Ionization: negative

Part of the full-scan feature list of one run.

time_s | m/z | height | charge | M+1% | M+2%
1079 | 387.789 | 2.1e1 | - | - | -
1079 | 261.876 | 2.0e1 | - | - | -
1079 | 607.704 | 1.9e1 | - | - | -
1079 | 493.713 | 1.7e1 | - | - | -
1079 | 316.803 | 1.4e1 | - | - | -
1079 | 118.938 | 1.3e1 | - | - | -
1080 | 671.636 | 5.1e1 | - | - | -
1080 | 726.594 | 3.1e1 | - | - | -
1080 | 675.624 | 2.6e1 | - | - | -
1080 | 655.643 | 2.6e1 | - | - | -
1080 | 650.647 | 2.4e1 | - | - | -
1080 | 346.791 | 1.8e1 | - | - | -
1080 | 128.875 | 1.5e1 | - | - | -
1080 | 615.709 | 4.7e1 | - | - | -
1080 | 379.788 | 4.1e1 | - | - | -
1080 | 480.719 | 3.1e1 | - | - | -
1080 | 703.629 | 2.6e1 | - | - | -
1080 | 378.789 | 2.5e1 | - | - | -
1080 | 290.800 | 2.3e1 | - | - | -
1080 | 558.702 | 1.9e1 | - | - | -
1080 | 753.570 | 1.7e1 | - | - | -
1081 | 525.716 | 4.4e1 | - | - | -
1081 | 671.648 | 3.9e1 | - | - | -
1081 | 538.718 | 2.3e1 | - | - | -
1081 | 186.878 | 2.3e1 | - | - | -
1081 | 308.858 | 2.2e1 | - | - | -
1081 | 319.807 | 2.0e1 | - | - | -
1081 | 125.874 | 1.5e1 | - | - | -
1081 | 219.877 | 1.4e1 | - | - | -
1081 | 901.481 | 1.2e1 | - | - | -
1081 | 778.561 | 1.1e1 | - | - | -
1081 | 855.502 | 9.1e0 | - | - | -
1081 | 174.878 | 5.0e1 | - | - | -
1081 | 685.623 | 2.2e1 | - | - | -
1081 | 611.641 | 1.6e1 | - | - | -
1082 | 420.788 | 4.1e1 | - | - | -
1082 | 175.870 | 1.4e1 | - | - | -
1082 | 718.632 | 2.3e1 | - | - | -
1082 | 261.865 | 1.9e1 | - | - | -
1083 | 100.935 | 2.3e1 | - | - | -
1083 | 646.634 | 2.2e1 | - | - | -
1083 | 103.953 | 1.4e1 | - | - | -
1083 | 738.596 | 9.9e0 | - | - | -
1083 | 638.634 | 2.4e1 | - | - | -
1083 | 129.882 | 1.9e1 | - | - | -
1083 | 422.785 | 1.5e1 | - | - | -
1083 | 215.863 | 1.2e1 | - | - | -
1084 | 683.644 | 2.2e1 | - | - | -
1084 | 375.782 | 2.0e1 | - | - | -
1084 | 625.635 | 1.8e1 | - | - | -
1084 | 481.737 | 1.7e1 | - | - | -
1084 | 207.833 | 1.5e1 | - | - | -
1084 | 706.619 | 1.4e1 | - | - | -
1084 | 701.667 | 8.3e0 | - | - | -
1084 | 297.827 | 2.6e1 | - | - | -
1084 | 650.667 | 1.8e1 | - | - | -
1084 | 627.630 | 1.1e1 | - | - | -
1084 | 333.799 | 9.1e0 | - | - | -
1084 | 552.658 | 8.1e0 | - | - | -
1084 | 303.809 | 6.1e0 | - | - | -
1085 | 137.009 | 4.7e1 | - | - | -
1085 | 640.642 | 2.6e1 | - | - | -
1085 | 171.878 | 1.6e1 | - | - | -
1085 | 436.725 | 1.6e1 | - | - | -
1085 | 391.751 | 1.3e1 | - | - | -
1085 | 115.919 | 1.2e1 | - | - | -
1085 | 571.716 | 2.1e1 | - | - | -
1085 | 754.570 | 1.0e1 | - | - | -
1086 | 654.641 | 2.9e1 | - | - | -
1086 | 347.795 | 1.9e1 | - | - | -
1086 | 728.594 | 1.8e1 | - | - | -
1086 | 278.853 | 1.2e1 | - | - | -
1086 | 622.632 | 8.1e0 | - | - | -
1086 | 408.785 | 2.9e1 | - | - | -
1086 | 172.868 | 1.8e1 | - | - | -
1086 | 377.794 | 1.4e1 | - | - | -
1086 | 455.772 | 1.3e1 | - | - | -
1086 | 411.754 | 8.1e0 | - | - | -
1087 | 308.860 | 9.2e0 | - | - | -
1087 | 588.665 | 7.1e0 | - | - | -
1087 | 183.017 | 1.5e1 | - | - | -
1087 | 436.715 | 1.2e1 | - | - | -
1087 | 626.631 | 9.1e0 | - | - | -
1088 | 757.590 | 1.4e1 | - | - | -
1088 | 105.935 | 1.1e1 | - | - | -
1088 | 369.742 | 9.1e0 | - | - | -
1088 | 336.853 | 2.3e1 | - | - | -
1089 | 570.719 | 4.8e1 | - | - | -
1089 | 658.638 | 1.6e1 | - | - | -
1089 | 521.724 | 1.3e1 | - | - | -
1089 | 291.808 | 1.2e1 | - | - | -
1089 | 584.719 | 7.1e0 | - | - | -
1089 | 550.682 | 7.1e0 | - | - | -
1090 | 572.683 | 1.3e1 | - | - | -
1090 | 145.881 | 8.1e0 | - | - | -
1090 | 714.640 | 1.1e1 | - | - | -
1091 | 128.927 | 5.1e0 | - | - | -
1091 | 180.898 | 1.5e1 | - | - | -
1092 | 183.012 | 1.7e1 | - | - | -
1092 | 609.645 | 1.3e1 | - | - | -
1092 | 436.726 | 1.3e1 | - | - | -
1092 | 451.795 | 6.1e0 | - | - | -
1092 | 348.788 | 5.1e0 | - | - | -
1092 | 150.913 | 1.1e1 | - | - | -
1092 | 117.939 | 9.1e0 | - | - | -
1092 | 146.880 | 9.1e0 | - | - | -
1092 | 757.563 | 7.7e0 | - | - | -
1093 | 129.884 | 1.0e1 | - | - | -
1093 | 135.900 | 3.0e0 | - | - | -
1093 | 242.829 | 3.0e0 | - | - | -
1094 | 307.855 | 5.5e1 | - | - | -
1094 | 379.791 | 1.8e1 | - | - | -
1094 | 145.871 | 8.1e0 | - | - | -
1095 | 116.927 | 1.8e1 | - | - | -
1095 | 469.775 | 1.7e1 | - | - | -
1095 | 480.720 | 1.3e1 | - | - | -
1096 | 174.876 | 2.4e1 | - | - | -
1096 | 115.921 | 9.1e0 | - | - | -
1096 | 414.742 | 5.1e0 | - | - | -
1096 | 195.920 | 5.1e0 | - | - | -
1096 | 761.632 | 4.1e0 | - | - | -
1096 | 653.659 | 3.0e0 | - | - | -
1096 | 262.866 | 4.6e1 | - | - | -
1096 | 152.899 | 2.3e1 | - | - | -
1096 | 206.974 | 1.6e1 | - | - | -
1096 | 162.890 | 9.1e0 | - | - | -
1096 | 425.774 | 8.0e0 | - | - | -
1096 | 128.931 | 7.1e0 | - | - | -
1097 | 156.896 | 6.1e0 | - | - | -
1097 | 533.719 | 5.1e0 | - | - | -
1097 | 262.858 | 3.6e1 | - | - | -
1097 | 132.871 | 7.1e0 | - | - | -
1097 | 260.859 | 7.1e0 | - | - | -
1097 | 439.743 | 5.7e0 | - | - | -
1097 | 330.827 | 4.6e0 | - | - | -
1098 | 101.941 | 1.1e1 | - | - | -
1098 | 162.983 | 8.1e0 | - | - | -
1098 | 188.937 | 8.1e0 | - | - | -
1099 | 145.934 | 1.9e1 | - | - | -
1099 | 129.882 | 1.2e1 | - | - | -
1099 | 100.933 | 1.1e1 | - | - | -
1099 | 412.755 | 7.1e0 | - | - | -
1099 | 722.623 | 5.2e0 | - | - | -
1099 | 308.864 | 1.1e1 | - | - | -
1099 | 347.808 | 7.1e0 | - | - | -
1100 | 114.946 | 4.1e0 | - | - | -
1101 | 570.715 | 1.8e1 | - | - | -
1101 | 427.816 | 5.1e0 | - | - | -
1101 | 388.799 | 8.1e0 | - | - | -
1101 | 457.795 | 8.1e0 | - | - | -
1102 | 105.937 | 8.1e0 | - | - | -
1102 | 716.638 | 8.1e0 | - | - | -
1102 | 677.629 | 6.1e0 | - | - | -
1102 | 263.866 | 4.3e1 | - | - | -
1102 | 609.651 | 9.1e0 | - | - | -
1102 | 497.725 | 6.1e0 | - | - | -
1103 | 145.930 | 1.9e1 | - | - | -
1103 | 291.813 | 5.1e0 | - | - | -
1103 | 104.926 | 5.5e0 | - | - | -
1104 | 533.729 | 1.1e1 | - | - | -
1104 | 418.799 | 4.1e0 | - | - | -
1104 | 103.921 | 1.4e1 | - | - | -
1104 | 134.985 | 1.0e1 | - | - | -
1104 | 629.658 | 3.0e0 | - | - | -
1105 | 453.792 | 1.7e1 | - | - | -
1105 | 180.904 | 5.6e0 | - | - | -
1105 | 429.778 | 3.0e0 | - | - | -
1105 | 336.853 | 1.2e1 | - | - | -
1105 | 145.875 | 5.1e0 | - | - | -
1105 | 426.841 | 2.0e0 | - | - | -
1106 | 100.935 | 1.1e1 | - | - | -
1106 | 776.589 | 4.1e0 | - | - | -
1106 | 262.861 | 2.7e1 | - | - | -
1106 | 156.900 | 9.1e0 | - | - | -
1106 | 465.775 | 6.1e0 | - | - | -
1106 | 671.635 | 5.1e0 | - | - | -
1106 | 194.912 | 4.1e0 | - | - | -
1107 | 451.789 | 7.1e0 | - | - | -
1107 | 421.781 | 5.9e0 | - | - | -
1107 | 191.930 | 4.1e0 | - | - | -
1107 | 142.948 | 4.1e0 | - | - | -
1107 | 145.932 | 2.1e1 | - | - | -
1107 | 136.909 | 9.1e0 | - | - | -
1107 | 613.721 | 6.1e0 | - | - | -
1107 | 630.722 | 2.0e0 | - | - | -
1108 | 105.936 | 9.1e0 | - | - | -
1108 | 305.860 | 7.1e0 | - | - | -
1108 | 261.865 | 6.1e0 | - | - | -
1108 | 482.766 | 4.1e0 | - | - | -
1109 | 162.981 | 1.1e1 | - | - | -
1109 | 180.897 | 7.4e0 | - | - | -
1109 | 115.917 | 7.1e0 | - | - | -
1109 | 138.009 | 4.1e0 | - | - | -
1109 | 300.891 | 3.0e0 | - | - | -
1109 | 263.869 | 3.2e1 | - | - | -
1110 | 469.767 | 1.7e1 | - | - | -
1111 | 162.895 | 1.5e1 | - | - | -
1111 | 487.762 | 3.0e0 | - | - | -
1111 | 446.697 | 3.0e0 | - | - | -
1111 | 699.618 | 2.0e0 | - | - | -
1111 | 116.931 | 1.8e1 | - | - | -
1111 | 494.699 | 6.1e0 | - | - | -
1111 | 135.896 | 3.0e0 | - | - | -
1111 | 115.934 | 3.0e0 | - | - | -
1111 | 106.993 | 2.0e0 | - | - | -
1112 | 291.800 | 8.1e0 | - | - | -
1112 | 496.753 | 8.1e0 | - | - | -
1112 | 158.980 | 3.0e0 | - | - | -
1112 | 688.590 | 2.0e0 | - | - | -
1113 | 156.893 | 9.1e0 | - | - | -
1113 | 532.731 | 3.0e0 | - | - | -
1113 | 162.984 | 1.1e1 | - | - | -
1113 | 178.980 | 7.1e0 | - | - | -
1113 | 101.938 | 7.1e0 | - | - | -
1113 | 230.868 | 7.1e0 | - | - | -
1113 | 562.714 | 3.0e0 | - | - | -
1114 | 152.894 | 2.2e1 | - | - | -
1114 | 757.554 | 2.0e0 | - | - | -
1114 | 388.796 | 6.1e0 | - | - | -
1114 | 115.923 | 6.1e0 | - | - | -
1114 | 421.802 | 4.1e0 | - | - | -
1115 | 173.873 | 3.2e1 | - | - | -
1115 | 352.855 | 1.7e1 | - | - | -
1115 | 379.799 | 5.5e0 | - | - | -
1115 | 101.942 | 4.1e0 | - | - | -
1115 | 205.856 | 3.0e0 | - | - | -
1115 | 162.897 | 1.2e1 | - | - | -
1115 | 128.931 | 1.0e1 | - | - | -
1115 | 164.895 | 9.1e0 | - | - | -
1115 | 421.774 | 7.1e0 | - | - | -
1116 | 148.903 | 5.1e0 | - | - | -
1117 | 150.915 | 1.1e1 | - | - | -
1117 | 146.891 | 8.1e0 | - | - | -
1117 | 216.854 | 5.1e0 | - | - | -
1117 | 531.729 | 2.0e0 | - | - | -
1117 | 599.707 | 4.1e0 | - | - | -
1117 | 114.942 | 4.1e0 | - | - | -
1117 | 151.913 | 4.1e0 | - | - | -
1118 | 344.869 | 6.1e0 | - | - | -
1118 | 342.797 | 4.1e0 | - | - | -
1118 | 152.897 | 2.2e1 | - | - | -
1118 | 206.976 | 1.3e1 | - | - | -
1118 | 322.841 | 6.1e0 | - | - | -
1118 | 219.827 | 6.1e0 | - | - | -
1118 | 229.029 | 4.1e0 | - | - | -
1118 | 718.649 | 2.0e0 | - | - | -
1118 | 620.022 | 2.0e0 | - | - | -
1119 | 116.926 | 1.5e1 | - | - | -
1119 | 160.893 | 1.3e1 | - | - | -
1119 | 324.873 | 2.0e0 | - | - | -
1119 | 138.015 | 4.1e0 | - | - | -
1119 | 617.701 | 2.0e0 | - | - | -
1119 | 392.771 | 2.0e0 | - | - | -
1119 | 207.836 | 2.0e0 | - | - | -
1120 | 190.928 | 3.1e1 | - | - | -
1120 | 159.894 | 1.5e1 | - | - | -
1120 | 716.626 | 3.0e0 | - | - | -
1121 | 105.935 | 6.6e0 | - | - | -
1121 | 183.013 | 1.5e1 | - | - | -
1121 | 268.841 | 4.1e0 | - | - | -
1121 | 624.671 | 2.0e0 | - | - | -
1122 | 364.793 | 5.1e0 | - | - | -
1122 | 434.795 | 3.0e0 | - | - | -
1122 | 303.886 | 2.0e0 | - | - | -
1123 | 134.987 | 1.4e1 | - | - | -
1123 | 145.930 | 1.3e1 | - | - | -
1123 | 103.920 | 1.2e1 | - | - | -
1123 | 296.807 | 3.1e0 | - | - | -
1123 | 112.980 | 2.0e0 | - | - | -
1123 | 113.943 | 3.0e0 | - | - | -
1124 | 190.931 | 3.1e1 | - | - | -
1124 | 229.011 | 5.1e0 | - | - | -
1124 | 130.894 | 3.0e0 | - | - | -
1124 | 233.897 | 2.0e0 | - | - | -
1125 | 162.987 | 1.5e1 | - | - | -
1125 | 699.655 | 3.0e0 | - | - | -
1125 | 112.986 | 3.0e0 | - | - | -
1125 | 671.642 | 2.0e0 | - | - | -
1126 | 145.880 | 4.1e0 | - | - | -
1126 | 382.795 | 2.0e0 | - | - | -
1126 | 218.867 | 1.7e1 | - | - | -
1127 | 190.926 | 3.4e1 | - | - | -
1127 | 178.974 | 1.3e1 | - | - | -
1127 | 150.919 | 8.1e0 | - | - | -
1127 | 161.890 | 7.5e0 | - | - | -
1127 | 484.708 | 3.0e0 | - | - | -
1127 | 102.950 | 3.9e1 | - | - | -
1127 | 173.873 | 3.0e1 | - | - | -
1127 | 152.899 | 1.8e1 | - | - | -
1127 | 351.819 | 3.0e0 | - | - | -
1128 | 350.853 | 3.0e0 | - | - | -
1128 | 288.784 | 2.0e0 | - | - | -
1128 | 161.895 | 7.1e0 | - | - | -
1128 | 469.767 | 6.1e0 | - | - | -
1128 | 335.793 | 6.1e0 | - | - | -
1128 | 157.936 | 3.0e0 | - | - | -
1129 | 294.828 | 4.1e0 | - | - | -
1130 | 101.941 | 5.6e0 | - | - | -
1130 | 145.932 | 1.8e1 | - | - | -
1131 | 160.891 | 9.1e0 | - | - | -
1132 | 162.891 | 1.8e1 | - | - | -
1132 | 134.987 | 1.1e1 | - | - | -
1132 | 178.979 | 1.0e1 | - | - | -
1132 | 144.951 | 5.1e0 | - | - | -
1132 | 132.877 | 4.1e0 | - | - | -
1132 | 463.796 | 3.0e0 | - | - | -
1132 | 508.713 | 3.0e0 | - | - | -
1132 | 100.935 | 6.1e0 | - | - | -
1132 | 128.928 | 5.1e0 | - | - | -
1132 | 603.663 | 4.1e0 | - | - | -
1132 | 615.684 | 4.1e0 | - | - | -
1133 | 115.923 | 5.1e0 | - | - | -
1133 | 318.829 | 2.0e0 | - | - | -
1133 | 459.744 | 5.1e0 | - | - | -
1133 | 176.833 | 2.0e0 | - | - | -
1134 | 207.985 | 2.0e0 | - | - | -
1135 | 263.867 | 2.3e1 | - | - | -
1135 | 262.856 | 1.6e1 | - | - | -
1135 | 159.893 | 1.2e1 | - | - | -
1135 | 117.933 | 5.1e0 | - | - | -
1135 | 537.700 | 5.1e0 | - | - | -
1135 | 140.898 | 4.1e0 | - | - | -
1135 | 160.897 | 1.3e1 | - | - | -
1136 | 152.895 | 1.3e1 | - | - | -
1136 | 104.926 | 5.1e0 | - | - | -
1136 | 570.708 | 5.1e0 | - | - | -
1137 | 307.850 | 1.4e1 | - | - | -
1137 | 134.858 | 3.0e0 | - | - | -
1138 | 116.930 | 1.5e1 | - | - | -
1138 | 611.133 | 4.1e0 | - | - | -
1138 | 578.744 | 2.0e0 | - | - | -
1138 | 173.870 | 3.3e1 | - | - | -
1138 | 174.878 | 1.6e1 | - | - | -
1138 | 180.902 | 5.6e0 | - | - | -
1139 | 146.937 | 3.0e1 | - | - | -
1139 | 162.984 | 1.4e1 | - | - | -
1139 | 469.795 | 1.0e1 | - | - | -
1139 | 130.952 | 3.0e0 | - | - | -
1140 | 262.861 | 1.7e1 | - | - | -
1140 | 183.016 | 1.6e1 | - | - | -
1140 | 190.879 | 6.1e0 | - | - | -
1140 | 114.940 | 2.1e0 | - | - | -
1141 | 190.926 | 2.9e1 | - | - | -
1141 | 576.685 | 5.1e0 | - | - | -
1141 | 532.771 | 2.0e0 | - | - | -
1142 | 102.948 | 4.2e1 | - | - | -
1142 | 186.881 | 5.1e0 | - | - | -
1142 | 142.944 | 4.1e0 | - | - | -
1142 | 132.871 | 3.0e0 | - | - | -
1142 | 164.893 | 1.0e1 | - | - | -
1142 | 115.924 | 6.1e0 | - | - | -
1142 | 129.938 | 5.1e0 | - | - | -
1142 | 234.911 | 3.0e0 | - | - | -
1143 | 336.842 | 6.1e0 | - | - | -
1143 | 342.806 | 5.1e0 | - | - | -
1143 | 459.774 | 4.1e0 | - | - | -
1143 | 396.838 | 3.0e0 | - | - | -
1143 | 158.896 | 9.1e0 | - | - | -
1143 | 582.711 | 4.1e0 | - | - | -
1144 | 171.876 | 3.0e0 | - | - | -
1144 | 103.922 | 1.0e1 | - | - | -
1144 | 158.887 | 4.1e0 | - | - | -
1144 | 418.774 | 3.0e0 | - | - | -
1144 | 246.824 | 2.0e0 | - | - | -
1144 | 533.694 | 2.0e0 | - | - | -
1145 | 218.867 | 2.3e1 | - | - | -
1145 | 152.900 | 1.1e1 | - | - | -
1145 | 424.769 | 4.1e0 | - | - | -
1145 | 173.873 | 2.1e1 | - | - | -
1145 | 146.939 | 2.1e1 | - | - | -
1145 | 134.989 | 1.4e1 | - | - | -
1145 | 352.850 | 1.0e1 | - | - | -
1145 | 229.019 | 4.7e0 | - | - | -
1145 | 195.921 | 3.0e0 | - | - | -
1146 | 118.994 | 1.1e1 | - | - | -
1146 | 161.896 | 7.1e0 | - | - | -
1146 | 210.947 | 6.1e0 | - | - | -
1146 | 485.766 | 3.0e0 | - | - | -
1146 | 388.788 | 2.0e0 | - | - | -
1147 | 159.893 | 9.1e0 | - | - | -
1147 | 130.893 | 2.0e0 | - | - | -
1147 | 215.821 | 3.0e0 | - | - | -
1148 | 105.938 | 8.1e0 | - | - | -
1149 | 160.887 | 8.9e0 | - | - | -
1149 | 105.933 | 5.9e0 | - | - | -
1149 | 506.745 | 2.0e0 | - | - | -
1150 | 206.974 | 2.1e1 | - | - | -
1150 | 145.932 | 1.0e1 | - | - | -
1150 | 158.892 | 1.0e1 | - | - | -
1150 | 302.780 | 3.0e0 | - | - | -
1150 | 640.652 | 3.0e0 | - | - | -
1151 | 180.969 | 3.0e0 | - | - | -
1151 | 138.012 | 2.0e0 | - | - | -
1152 | 146.940 | 2.4e1 | - | - | -
1152 | 178.977 | 8.1e0 | - | - | -
1153 | 146.937 | 2.1e1 | - | - | -
1153 | 103.921 | 1.6e1 | - | - | -
1153 | 174.884 | 1.3e1 | - | - | -
1153 | 262.859 | 1.3e1 | - | - | -
1155 | 102.949 | 3.6e1 | - | - | -
